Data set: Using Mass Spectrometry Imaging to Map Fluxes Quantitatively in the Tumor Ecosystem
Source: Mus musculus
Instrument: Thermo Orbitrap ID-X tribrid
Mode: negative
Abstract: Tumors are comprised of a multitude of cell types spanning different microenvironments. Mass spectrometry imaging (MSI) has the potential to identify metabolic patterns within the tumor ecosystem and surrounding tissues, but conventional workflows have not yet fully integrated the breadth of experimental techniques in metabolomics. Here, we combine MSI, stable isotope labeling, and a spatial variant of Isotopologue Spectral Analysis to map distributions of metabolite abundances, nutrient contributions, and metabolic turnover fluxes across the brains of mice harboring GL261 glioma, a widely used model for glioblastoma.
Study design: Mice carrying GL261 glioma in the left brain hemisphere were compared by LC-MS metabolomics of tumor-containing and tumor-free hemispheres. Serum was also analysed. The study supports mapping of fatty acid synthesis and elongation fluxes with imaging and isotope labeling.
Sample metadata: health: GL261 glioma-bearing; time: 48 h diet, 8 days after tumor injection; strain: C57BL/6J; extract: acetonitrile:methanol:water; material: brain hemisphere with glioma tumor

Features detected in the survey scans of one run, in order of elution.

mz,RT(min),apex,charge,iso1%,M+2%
805.383,4.59,3.6e3,3,140,-
131.046,4.59,2.4e3,-,-,-
116.050,4.62,1.0e4,-,-,-
111.020,4.62,7.0e3,-,-,-
603.784,4.62,7.0e3,2,92,-
152.995,4.62,4.0e3,-,-,-
806.044,4.62,3.5e3,-,-,-
216.099,4.62,3.4e3,-,-,-
611.293,4.62,2.4e3,-,-,-
100.040,4.62,1.9e3,-,-,-
255.019,4.65,6.7e3,-,-,-
110.036,4.65,6.3e3,-,-,-
264.060,4.65,4.0e3,-,-,-
109.041,4.65,3.3e3,-,-,-
142.066,4.65,3.0e3,-,-,-
76.971,4.65,2.7e3,-,-,-
288.084,4.65,2.7e3,-,-,-
171.139,4.65,2.6e3,-,-,-
377.047,4.65,2.5e3,-,-,-
256.020,4.65,2.4e3,-,-,-
91.030,4.65,2.4e3,-,-,-
110.025,4.65,1.9e3,-,-,-
238.050,4.65,1.6e3,-,-,-
95.980,4.68,3.3e4,1,14,-
152.996,4.68,1.3e4,-,-,-
203.080,4.68,1.3e4,-,-,-
225.065,4.68,8.3e3,-,-,-
242.075,4.68,7.9e3,-,-,-
136.033,4.68,7.6e3,-,-,-
78.967,4.68,5.9e3,-,-,-
203.078,4.68,3.7e3,-,-,-
446.168,4.68,3.1e3,-,-,-
153.030,4.68,3.1e3,-,-,-
709.011,4.68,2.5e3,-,-,-
611.044,4.68,2.4e3,-,-,-
189.077,4.68,2.1e3,-,-,-
93.973,4.68,2.0e3,-,-,-
604.788,4.68,1.8e3,-,-,-
414.169,4.68,1.6e3,-,-,-
123.045,4.71,7.9e3,-,-,-
283.068,4.71,6.5e3,-,-,-
92.022,4.71,5.8e3,-,-,-
91.024,4.71,1.7e3,-,-,-
91.024,4.71,1.7e3,-,-,-
174.041,4.71,1.5e3,-,-,-
136.033,4.74,2.1e4,-,-,-
316.981,4.74,1.8e4,-,-,-
279.053,4.74,1.5e4,-,-,-
239.004,4.74,1.3e4,-,-,-
308.995,4.74,1.3e4,-,-,-
75.009,4.74,1.0e4,-,-,-
145.014,4.74,1.0e4,-,-,-
163.025,4.74,6.4e3,-,-,-
334.991,4.74,5.2e3,-,-,-
394.957,4.74,5.0e3,-,-,-
315.984,4.74,4.2e3,-,-,-
137.034,4.74,4.1e3,-,-,-
238.007,4.74,3.9e3,-,-,-
386.972,4.74,2.4e3,-,-,-
205.072,4.74,2.3e3,-,-,-
376.117,4.74,2.3e3,-,-,-
96.009,4.74,2.2e3,-,-,-
157.012,4.74,2.1e3,-,-,-
335.043,4.74,1.8e3,-,-,-
135.045,4.74,1.7e3,-,-,-
107.934,4.74,1.6e3,-,-,-
135.028,4.78,2.6e4,-,-,-
211.000,4.78,2.3e4,1,13,4
165.040,4.78,2.0e4,1,10,-
89.023,4.78,1.5e4,-,-,-
111.008,4.78,1.1e4,-,-,-
134.047,4.78,7.4e3,-,-,-
455.098,4.78,5.1e3,1,31,-
187.041,4.78,3.4e3,-,-,-
144.045,4.78,1.5e3,-,-,-
103.039,4.81,3.0e4,-,-,-
455.096,4.81,7.7e3,1,21,-
88.040,4.81,6.7e3,-,-,-
99.926,4.81,6.4e3,-,-,-
207.066,4.81,4.2e3,-,-,-
99.020,4.81,3.6e3,-,-,-
334.991,4.81,3.5e3,-,-,-
227.045,4.81,3.4e3,-,-,-
216.088,4.81,3.1e3,-,-,-
209.027,4.81,2.0e3,-,-,-
468.959,4.81,1.5e3,-,-,-
146.082,4.81,1.5e3,-,-,-
208.010,4.81,1.5e3,-,-,-
96.977,4.84,2.1e4,-,-,-
145.014,4.84,1.1e4,-,-,-
179.056,4.84,1.0e4,-,-,-
174.017,4.84,7.3e3,-,-,-
157.123,4.84,7.2e3,-,-,-
233.078,4.84,6.5e3,-,-,-
270.813,4.84,6.0e3,-,-,-
151.060,4.84,5.6e3,-,-,-
190.051,4.84,5.4e3,-,-,-
292.892,4.84,5.2e3,-,-,-
276.932,4.84,4.8e3,-,-,-
105.936,4.84,4.6e3,-,-,-
